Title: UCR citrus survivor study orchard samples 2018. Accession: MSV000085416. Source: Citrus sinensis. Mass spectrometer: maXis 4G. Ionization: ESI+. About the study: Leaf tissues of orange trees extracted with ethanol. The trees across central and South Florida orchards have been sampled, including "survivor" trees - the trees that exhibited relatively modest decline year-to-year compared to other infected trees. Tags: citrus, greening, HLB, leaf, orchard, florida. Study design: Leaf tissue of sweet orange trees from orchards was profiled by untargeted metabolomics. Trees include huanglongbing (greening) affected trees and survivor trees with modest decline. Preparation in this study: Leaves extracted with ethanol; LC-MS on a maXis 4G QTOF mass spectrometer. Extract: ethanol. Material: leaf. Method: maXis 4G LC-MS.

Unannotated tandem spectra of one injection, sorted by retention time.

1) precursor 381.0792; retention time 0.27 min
105.0364 (15), 116.0697 (187), 120.1045 (12), 144.0997 (16), 160.0754 (20), 171.0163 (18), 182.0602 (21), 203.0113 (13), 203.0542 (18), 207.0578 (11), 219.0269 (20), 222.0413 (15), 241.1542 (79), 247.0609 (15), 265.0562 (14), 282.0552 (16), 335.0888 (17), 337.0676 (11), 355.0741 (12), 362.2596 (18), 379.0990 (20), 381.0794 (999)

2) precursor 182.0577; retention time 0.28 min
119.0484 (217), 123.0434 (235), 125.0002 (47), 136.0757 (999), 137.0795 (42), 147.0443 (133), 165.0546 (766), 182.0585 (970)

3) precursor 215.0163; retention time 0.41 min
103.9745 (86), 109.0985 (49), 115.0561 (49), 116.0691 (103), 128.0228 (79), 129.0686 (59), 132.1064 (201), 137.0246 (57), 140.0001 (69), 144.0806 (47), 145.9452 (61), 155.0900 (61), 183.1215 (54), 186.0628 (49), 189.0062 (51), 191.0124 (106), 192.9829 (59), 196.9876 (49), 197.0074 (54), 197.0940 (59), 202.0381 (51), 215.0173 (999)

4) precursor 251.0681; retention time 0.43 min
83.0827 (50), 86.0763 (55), 136.0610 (124), 138.0541 (112), 138.1000 (53), 144.0608 (47), 145.0217 (55), 149.0765 (55), 155.0674 (58), 161.9875 (49), 162.0861 (58), 168.0331 (49), 171.1145 (65), 186.1114 (53), 195.0943 (55), 204.0887 (136), 205.0462 (53), 206.0738 (52), 209.0338 (61), 209.7905 (55), 238.0386 (52), 251.0697 (999)

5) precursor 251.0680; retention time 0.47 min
99.0455 (75), 101.0028 (44), 120.0023 (50), 120.0785 (67), 122.0313 (54), 129.1021 (62), 130.0938 (44), 136.0613 (254), 158.0882 (45), 166.0903 (69), 168.0646 (62), 186.0701 (56), 193.1403 (67), 195.0742 (44), 196.0676 (68), 199.0168 (48), 204.0358 (51), 204.0742 (57), 233.0882 (53), 233.9710 (42), 234.0829 (41), 251.0692 (999)

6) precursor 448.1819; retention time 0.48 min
85.0272 (41), 86.0978 (91), 123.0402 (53), 132.1025 (121), 136.0753 (479), 146.0628 (57), 147.0416 (138), 165.0545 (390), 166.0909 (66), 182.0486 (43), 182.0807 (999), 183.0835 (138), 188.0699 (196), 205.0995 (185), 218.0783 (62), 259.0891 (45), 289.0898 (92)

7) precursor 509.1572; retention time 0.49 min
136.0708 (55), 146.0580 (45), 147.0460 (58), 166.0869 (54), 177.0576 (82), 182.0806 (101), 183.0808 (40), 245.1597 (41), 251.0703 (487), 252.0742 (61), 259.1018 (76), 265.0787 (44), 267.0973 (51), 269.0820 (51), 281.0790 (999), 282.0792 (117), 283.0769 (61), 289.0869 (95), 299.0911 (255), 303.0683 (46), 419.1400 (44)

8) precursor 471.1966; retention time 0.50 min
118.0634 (70), 144.0808 (92), 146.0595 (288), 147.0621 (44), 159.0935 (68), 163.0388 (109), 188.0702 (862), 189.0739 (119), 205.0974 (999), 206.1017 (112), 213.0522 (50), 229.0859 (466), 230.0873 (45), 289.0933 (48)

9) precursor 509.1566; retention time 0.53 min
136.0623 (75), 166.0846 (42), 177.0567 (97), 230.0911 (44), 243.1751 (43), 251.0674 (568), 252.0722 (120), 259.0970 (85), 260.0966 (58), 281.0781 (999), 282.0808 (97), 289.0872 (97), 299.0894 (165), 300.0918 (85)

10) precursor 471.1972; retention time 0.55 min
132.0819 (42), 146.0600 (242), 163.0378 (82), 170.0593 (48), 188.0705 (999), 189.0739 (164), 205.0969 (828), 206.1023 (149), 229.0851 (242)

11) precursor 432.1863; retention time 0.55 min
120.0807 (518), 121.0831 (50), 146.0605 (78), 166.0860 (999), 167.0887 (71), 188.0701 (339), 205.0973 (170), 206.1020 (59)

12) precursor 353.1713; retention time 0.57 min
120.0823 (58), 124.9897 (89), 133.0547 (34), 147.0456 (76), 148.0761 (279), 160.0748 (769), 161.0812 (105), 166.0865 (40), 173.0204 (44), 185.0128 (63), 191.1181 (189), 194.1158 (46), 203.0265 (72), 229.0963 (37), 310.1275 (182), 322.1274 (246), 323.1296 (58), 351.0640 (45), 353.1730 (999)

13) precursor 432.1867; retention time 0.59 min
120.0810 (472), 146.0593 (81), 166.0861 (999), 167.0894 (80), 188.0703 (254), 205.0975 (116)

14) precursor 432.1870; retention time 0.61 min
120.0805 (489), 121.0858 (76), 146.0598 (81), 166.0865 (999), 167.0899 (104), 170.0603 (50), 188.0706 (321), 205.0975 (194)

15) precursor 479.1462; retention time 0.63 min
120.0801 (105), 130.0519 (51), 153.0654 (42), 166.0863 (169), 205.1014 (45), 231.0416 (43), 251.0691 (999), 252.0753 (194), 269.0822 (89), 289.0844 (83), 352.0617 (151)

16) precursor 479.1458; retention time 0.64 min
120.0815 (245), 130.0520 (41), 166.0857 (284), 184.0599 (65), 188.0704 (56), 251.0684 (999), 252.0683 (169), 269.0783 (174), 289.0919 (42), 352.0619 (200)

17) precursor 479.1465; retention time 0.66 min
85.0285 (41), 105.0324 (46), 120.0816 (133), 122.0265 (72), 166.0863 (367), 184.0611 (41), 195.0643 (54), 199.0697 (108), 205.0961 (54), 221.0866 (52), 231.0398 (73), 251.0680 (999), 252.0685 (200), 269.0793 (157), 335.0362 (55), 352.0657 (271), 353.0714 (74), 354.0546 (49)

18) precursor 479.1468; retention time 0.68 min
84.0436 (47), 118.0648 (46), 120.0815 (268), 130.0484 (41), 146.0605 (48), 147.0435 (150), 166.0860 (365), 167.0668 (43), 188.0697 (67), 199.0683 (91), 205.0950 (43), 229.0894 (70), 251.0696 (999), 252.0724 (189), 259.0958 (82), 269.0794 (153), 352.0652 (166), 353.0565 (42)

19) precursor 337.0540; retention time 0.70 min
119.0472 (122), 147.0434 (147), 157.0467 (83), 161.1347 (64), 166.0903 (64), 187.0446 (63), 195.0615 (59), 212.0215 (69), 213.0197 (59), 219.0243 (91), 223.1166 (56), 255.1124 (58), 258.0873 (63), 259.0937 (112), 260.0974 (53), 281.0738 (64), 289.0409 (54), 290.0575 (78), 291.0269 (84), 320.9805 (87), 321.0681 (63), 337.0523 (999)

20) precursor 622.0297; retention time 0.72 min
120.0795 (45), 141.9804 (44), 147.0448 (85), 160.0756 (50), 166.0841 (52), 188.0650 (90), 205.0970 (53), 213.0566 (47), 267.9433 (53), 275.0956 (46), 281.0772 (55), 289.9416 (83), 361.0941 (59), 361.2100 (64), 365.1074 (48), 367.1573 (74), 367.1904 (223), 368.2002 (57), 455.9896 (61), 539.9986 (53), 558.0209 (61), 622.0291 (999)

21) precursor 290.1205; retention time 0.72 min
141.0125 (169), 172.0755 (149), 185.0661 (97), 200.0851 (547), 201.0914 (135), 216.0988 (104), 217.0993 (122), 218.0858 (105), 229.0869 (538), 230.0906 (99), 230.1187 (346), 231.0891 (155), 244.0762 (100), 248.9934 (128), 251.0683 (999), 252.0764 (104), 259.0949 (96), 269.0734 (97), 272.1285 (137), 274.0945 (148), 275.0729 (102), 285.0135 (181)

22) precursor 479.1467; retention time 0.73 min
120.0795 (255), 147.0459 (71), 166.0868 (502), 188.0692 (117), 218.0872 (58), 251.0684 (999), 252.0747 (177), 259.0908 (47), 269.0766 (118), 270.0880 (43)

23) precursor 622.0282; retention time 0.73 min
104.0703 (54), 187.1422 (52), 188.0704 (120), 204.9703 (82), 205.0963 (62), 206.1003 (56), 245.9395 (68), 247.9340 (100), 254.1160 (62), 290.9303 (54), 310.0039 (54), 331.9628 (71), 346.0598 (62), 361.2120 (58), 365.1086 (65), 367.1220 (59), 367.1859 (195), 377.1440 (57), 393.9793 (75), 455.9971 (65), 540.0064 (141), 622.0324 (999)

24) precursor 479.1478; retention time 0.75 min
120.0799 (154), 166.0847 (272), 205.0965 (46), 251.0682 (999), 252.0734 (73), 253.0714 (57), 269.0771 (154)

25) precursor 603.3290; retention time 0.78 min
81.0292 (130), 118.0650 (56), 125.0573 (56), 166.0862 (60), 188.0673 (67), 219.1742 (68), 243.1735 (217), 244.1772 (56), 247.1257 (56), 255.0669 (73), 259.0958 (350), 271.1025 (94), 281.0786 (111), 289.0897 (67), 297.1172 (119), 327.1617 (448), 328.1574 (203), 345.2413 (999), 346.2446 (77), 349.1450 (964), 350.1435 (83), 379.0719 (80)

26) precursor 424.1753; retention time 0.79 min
120.0809 (777), 121.0838 (49), 166.0873 (999), 167.0894 (84), 229.0486 (57), 259.0968 (664), 260.1017 (174)

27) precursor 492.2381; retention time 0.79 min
117.0534 (66), 120.0813 (404), 121.0847 (75), 147.0459 (73), 149.0581 (54), 166.0851 (679), 167.0895 (64), 177.0526 (76), 203.0352 (99), 229.0868 (113), 239.0710 (113), 240.0746 (61), 244.1083 (58), 251.0687 (94), 259.0959 (83), 260.0934 (65), 265.0843 (298), 267.1009 (109), 271.0988 (143), 285.1108 (134), 327.1608 (999), 328.1600 (105)

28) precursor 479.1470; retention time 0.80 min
120.0812 (202), 147.0422 (65), 166.0876 (396), 167.0897 (44), 188.0701 (47), 205.1013 (55), 251.0687 (999), 252.0727 (106), 259.0961 (41), 269.0791 (156)

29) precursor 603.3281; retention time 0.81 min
81.0304 (151), 125.0545 (133), 161.1383 (56), 169.0309 (78), 170.1169 (54), 183.1067 (87), 203.0561 (70), 229.0829 (59), 239.0674 (73), 243.1701 (216), 259.0974 (154), 281.0700 (64), 327.1549 (411), 328.1579 (120), 343.2130 (74), 345.2385 (725), 346.2440 (167), 347.1298 (96), 347.2472 (55), 349.1411 (999), 350.1448 (147), 379.0646 (131)

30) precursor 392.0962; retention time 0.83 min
86.0949 (40), 105.0162 (44), 120.0500 (43), 120.0816 (664), 131.0490 (55), 133.1022 (66), 146.0578 (74), 149.0594 (43), 166.0860 (999), 167.0892 (47), 175.0649 (44), 205.1005 (51), 229.0872 (246), 230.0383 (111), 231.0061 (41), 269.1613 (46), 332.0769 (42), 349.1459 (64), 392.0968 (514)

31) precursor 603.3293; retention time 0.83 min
81.0311 (171), 125.0551 (160), 147.0467 (95), 183.1068 (46), 227.0678 (98), 243.1698 (269), 244.1704 (50), 259.0966 (178), 261.1754 (66), 271.1052 (92), 281.0784 (159), 285.1088 (79), 289.0901 (53), 327.1606 (567), 328.1635 (95), 343.2203 (75), 345.2397 (586), 346.2433 (178), 347.1295 (46), 349.1410 (999), 350.1439 (86), 379.0636 (102)

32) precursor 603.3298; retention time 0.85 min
81.0295 (340), 125.0571 (243), 184.0834 (66), 188.0696 (155), 203.1828 (62), 233.0228 (64), 233.0930 (64), 243.1737 (368), 244.1703 (59), 259.0991 (177), 281.0753 (114), 285.1081 (108), 327.1613 (441), 328.1605 (139), 337.1046 (58), 345.2396 (999), 346.2373 (176), 349.0739 (90), 349.1433 (955), 350.1457 (209), 353.0341 (66), 379.0670 (97)

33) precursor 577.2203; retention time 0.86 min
81.0314 (71), 146.0617 (93), 147.8747 (41), 188.0703 (174), 205.0980 (217), 206.0986 (42), 299.1651 (49), 321.1462 (45), 345.2401 (74), 346.2415 (46), 349.1391 (999), 350.1441 (236)

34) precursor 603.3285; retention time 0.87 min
81.0323 (303), 125.0567 (99), 145.0535 (66), 152.9856 (61), 158.9916 (79), 183.1081 (76), 229.0467 (72), 243.1714 (340), 247.7818 (64), 259.0957 (215), 281.0883 (81), 282.0750 (61), 289.0901 (90), 289.1186 (84), 327.1603 (758), 328.1628 (71), 345.2407 (891), 346.2390 (182), 349.1425 (999), 350.1473 (124), 379.0699 (111), 555.1214 (68)

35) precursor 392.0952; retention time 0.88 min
120.0824 (83), 133.0625 (77), 163.0432 (129), 166.0894 (138), 174.0552 (103), 188.0927 (72), 190.0801 (107), 203.0537 (96), 212.0953 (83), 213.0627 (84), 217.0130 (112), 220.1107 (76), 221.0086 (93), 229.0406 (95), 230.0401 (193), 231.0324 (100), 232.0970 (167), 259.0948 (120), 327.1603 (76), 349.1398 (182), 390.1707 (91), 392.1004 (999)

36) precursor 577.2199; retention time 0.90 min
125.0571 (44), 126.0571 (46), 144.0824 (52), 146.0592 (65), 147.0455 (55), 188.0705 (199), 189.0735 (44), 205.0998 (170), 206.1022 (73), 243.1682 (52), 244.1809 (76), 245.1134 (42), 259.0982 (52), 321.1517 (57), 345.2349 (48), 346.2421 (99), 349.1404 (999), 350.1450 (214), 351.1445 (54)

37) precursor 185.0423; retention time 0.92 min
95.0474 (157), 97.9672 (141), 115.0462 (102), 115.9794 (121), 116.9706 (118), 118.0617 (125), 128.0660 (98), 128.9506 (145), 132.9624 (86), 141.1024 (129), 146.9730 (98), 152.0363 (149), 159.0359 (251), 159.9706 (133), 161.0366 (255), 162.0033 (141), 164.0495 (114), 168.0558 (149), 170.0413 (486), 179.0311 (102), 179.0479 (137), 185.0430 (999)

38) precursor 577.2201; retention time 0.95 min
188.0698 (271), 189.0772 (45), 205.0974 (166), 321.1435 (54), 345.2390 (49), 346.2408 (85), 349.1407 (999), 350.1427 (268)

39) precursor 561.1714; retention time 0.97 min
146.0610 (278), 159.0940 (74), 170.0585 (68), 188.0689 (515), 189.0729 (61), 205.0970 (999), 206.0983 (77), 229.0860 (97), 233.1501 (47), 242.1011 (87), 259.0825 (51), 303.2118 (49), 337.0529 (127)

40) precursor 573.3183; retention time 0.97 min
81.0332 (85), 125.0566 (68), 144.0790 (74), 146.0587 (134), 183.1002 (107), 188.0691 (398), 189.0756 (73), 205.0984 (332), 210.0567 (73), 229.0791 (65), 239.0715 (81), 243.1714 (253), 244.1744 (68), 251.0676 (86), 253.1305 (60), 259.0865 (137), 270.0815 (63), 327.1602 (281), 345.2415 (999), 349.1396 (832), 350.1382 (70), 379.0636 (118)

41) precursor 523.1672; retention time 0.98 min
118.0626 (114), 146.0594 (335), 147.0446 (76), 147.0614 (88), 170.0601 (102), 178.0586 (76), 188.0705 (999), 189.0740 (238), 205.0968 (560), 229.0854 (82), 259.0978 (133), 265.0849 (490), 267.0882 (148), 281.0782 (388), 282.0887 (165), 297.0496 (71), 299.1020 (85), 299.1669 (78), 328.9124 (73), 408.1271 (80), 416.1214 (88), 521.1742 (73)

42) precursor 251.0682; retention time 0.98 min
84.0816 (20), 86.0986 (22), 105.0333 (21), 109.1017 (22), 111.0069 (23), 113.0598 (24), 113.9659 (30), 129.1016 (22), 153.0075 (22), 165.0533 (21), 177.0745 (28), 179.0462 (34), 184.0820 (21), 193.0164 (27), 195.0689 (33), 195.1019 (22), 204.0603 (25), 229.0929 (22), 238.0700 (22), 241.8475 (24), 249.1795 (26), 251.0691 (999)

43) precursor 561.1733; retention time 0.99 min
118.0619 (58), 140.0507 (48), 143.0736 (46), 144.0765 (49), 146.0598 (384), 147.0437 (60), 159.0887 (43), 188.0447 (81), 188.0697 (999), 201.0610 (54), 205.0980 (768), 206.0981 (123), 229.0868 (41), 230.0859 (75), 233.1124 (42), 242.0971 (48), 247.1297 (47), 337.0544 (57), 360.2058 (47)

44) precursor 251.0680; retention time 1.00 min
86.0955 (26), 92.9820 (25), 109.0295 (35), 123.0439 (25), 137.0625 (25), 138.0592 (36), 146.0611 (28), 162.9379 (22), 166.0754 (31), 167.1034 (28), 176.9798 (23), 180.0994 (22), 187.0741 (25), 190.9887 (24), 195.0602 (28), 200.0616 (29), 219.0755 (22), 226.9622 (30), 229.0465 (36), 233.0908 (28), 238.0869 (25), 251.0677 (999)

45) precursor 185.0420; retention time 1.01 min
84.9460 (99), 86.0945 (99), 98.9758 (148), 120.0508 (99), 125.9597 (90), 129.0540 (111), 131.9689 (182), 141.9555 (111), 143.0266 (204), 143.0755 (198), 146.0580 (105), 149.9769 (99), 156.0695 (102), 159.9701 (102), 160.9756 (108), 161.0349 (436), 161.9575 (99), 163.9504 (84), 165.0647 (93), 170.0427 (111), 178.9874 (114), 185.0449 (999)

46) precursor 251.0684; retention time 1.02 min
121.0623 (22), 134.0798 (23), 137.0924 (19), 145.0467 (27), 146.0600 (17), 147.0525 (23), 157.0564 (20), 160.0853 (20), 166.0829 (17), 177.0561 (16), 186.0237 (15), 187.0923 (36), 189.0340 (27), 198.0459 (39), 200.0231 (35), 204.1057 (21), 206.1382 (31), 207.0876 (19), 218.9536 (17), 233.0911 (24), 233.8911 (19), 251.0678 (999)

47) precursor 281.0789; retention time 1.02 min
86.0983 (53), 98.9739 (59), 101.0613 (53), 105.0335 (73), 119.0690 (38), 120.0783 (73), 136.0801 (48), 175.0858 (44), 179.0352 (51), 183.1782 (64), 185.1320 (37), 185.1485 (50), 200.0690 (73), 206.0939 (47), 214.9849 (45), 215.9311 (51), 221.0871 (70), 234.1044 (38), 237.0301 (38), 245.0910 (39), 261.2248 (44), 281.0786 (999)

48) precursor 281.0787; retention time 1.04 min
77.0058 (56), 95.0866 (52), 120.0834 (149), 121.1033 (51), 133.0624 (54), 143.0732 (48), 147.0392 (80), 161.1304 (52), 166.0846 (68), 169.9729 (51), 172.1102 (74), 188.0719 (77), 205.1036 (65), 226.9949 (52), 231.8758 (49), 249.0358 (68), 250.0766 (49), 253.0155 (75), 256.9969 (55), 266.8919 (52), 278.9718 (51), 281.0808 (999)

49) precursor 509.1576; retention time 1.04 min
225.0771 (99), 251.0693 (362), 252.0745 (126), 269.0774 (124), 281.0796 (999), 282.0822 (141), 299.0889 (192)

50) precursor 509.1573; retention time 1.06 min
185.0440 (70), 229.0837 (46), 251.0677 (394), 252.0717 (75), 269.0823 (87), 281.0786 (999), 282.0828 (116), 299.0891 (135), 345.2384 (42)

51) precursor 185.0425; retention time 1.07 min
116.0741 (72), 118.0641 (102), 128.0591 (114), 129.0754 (85), 134.0196 (59), 134.9626 (49), 138.0909 (66), 142.0380 (66), 143.0723 (80), 145.0135 (30), 145.9301 (72), 146.0552 (87), 148.0720 (38), 148.9609 (55), 152.0322 (87), 155.0845 (80), 160.9671 (61), 161.9594 (57), 178.9854 (57), 179.0350 (74), 182.0511 (85), 185.0429 (999)

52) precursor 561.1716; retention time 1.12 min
118.0648 (65), 144.0796 (47), 146.0600 (302), 147.0425 (60), 147.0630 (47), 188.0703 (981), 189.0748 (143), 205.0970 (999), 206.1000 (128)

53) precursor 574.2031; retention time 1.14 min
144.0794 (86), 146.0595 (397), 188.0701 (987), 189.0746 (112), 205.0973 (999), 206.0997 (166), 208.0625 (59), 220.1168 (51), 327.1638 (52), 345.2420 (63), 349.1429 (110)

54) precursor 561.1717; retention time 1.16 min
118.0638 (48), 144.0807 (54), 146.0601 (278), 159.0903 (51), 188.0707 (999), 189.0740 (141), 205.0976 (814), 206.1008 (164)

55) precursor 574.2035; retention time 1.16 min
118.0633 (69), 125.0553 (111), 130.0663 (63), 146.0586 (125), 147.0451 (110), 159.0898 (59), 188.0685 (999), 189.0732 (213), 205.0974 (948), 206.0990 (97), 208.0620 (69), 229.0868 (57), 243.1694 (109), 259.0948 (83), 261.1427 (57), 271.0966 (55), 281.1038 (64), 327.1567 (116), 345.2441 (100), 349.1399 (482), 350.1436 (109), 379.0581 (71)

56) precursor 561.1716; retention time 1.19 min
144.0806 (44), 146.0595 (224), 188.0708 (999), 189.0749 (98), 205.0974 (812), 206.1021 (112)

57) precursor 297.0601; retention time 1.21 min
105.0330 (999), 106.0360 (65), 120.0816 (212), 136.0615 (757), 137.0636 (41), 147.0385 (44), 163.0390 (86), 166.0847 (45), 167.0916 (50), 175.0408 (116), 231.1022 (46), 273.0654 (51), 274.0621 (45), 279.1458 (42), 297.0635 (51)

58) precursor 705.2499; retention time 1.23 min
117.0647 (42), 146.0607 (189), 147.0436 (83), 159.0929 (43), 178.0290 (49), 188.0708 (647), 193.0502 (999), 194.0528 (140), 205.0978 (333), 206.1067 (91), 225.0740 (63), 355.1018 (436), 356.1076 (76), 379.0593 (104), 501.1652 (80)

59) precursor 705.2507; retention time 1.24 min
144.0800 (42), 146.0588 (127), 147.0451 (69), 178.0266 (42), 188.0701 (460), 189.0741 (85), 193.0488 (999), 194.0526 (125), 205.0969 (346), 206.1006 (52), 225.0735 (46), 355.1017 (288), 356.1087 (83), 501.1544 (44)

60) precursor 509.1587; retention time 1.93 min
121.0658 (89), 127.0374 (45), 137.0574 (73), 138.0917 (45), 141.0541 (54), 145.0492 (59), 165.0543 (149), 175.0394 (156), 183.0652 (999), 184.0679 (93), 187.0409 (53), 207.0654 (204), 229.0856 (385), 251.0697 (190), 251.1281 (40), 259.0978 (61), 281.0793 (324), 282.0844 (99), 299.0880 (42), 345.1212 (70)

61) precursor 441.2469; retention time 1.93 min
120.0791 (97), 127.0355 (77), 159.1152 (84), 175.0378 (200), 185.0984 (189), 192.0666 (489), 193.0497 (168), 203.0535 (196), 204.0614 (84), 212.1105 (77), 218.0791 (209), 245.0786 (79), 259.0617 (100), 276.1285 (84), 289.0526 (98), 396.2144 (274), 397.2239 (108), 400.2071 (117), 439.1227 (284), 439.1591 (251), 439.2284 (318), 441.2466 (999)

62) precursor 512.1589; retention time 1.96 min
175.0384 (112), 187.0385 (64), 208.0611 (159), 229.0863 (999), 230.0888 (148), 251.0679 (75), 259.0969 (88), 281.0789 (135), 391.1395 (136)

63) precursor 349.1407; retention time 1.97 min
86.0970 (116), 93.0703 (55), 107.0916 (58), 121.0989 (59), 122.0259 (78), 147.0410 (57), 159.0801 (66), 161.0708 (50), 173.1170 (56), 187.1063 (58), 195.0769 (54), 213.0961 (70), 221.0559 (47), 224.0931 (51), 229.0694 (57), 252.1132 (53), 271.1018 (60), 284.1364 (52), 303.1291 (61), 331.1189 (47), 331.1377 (47), 349.1411 (999)
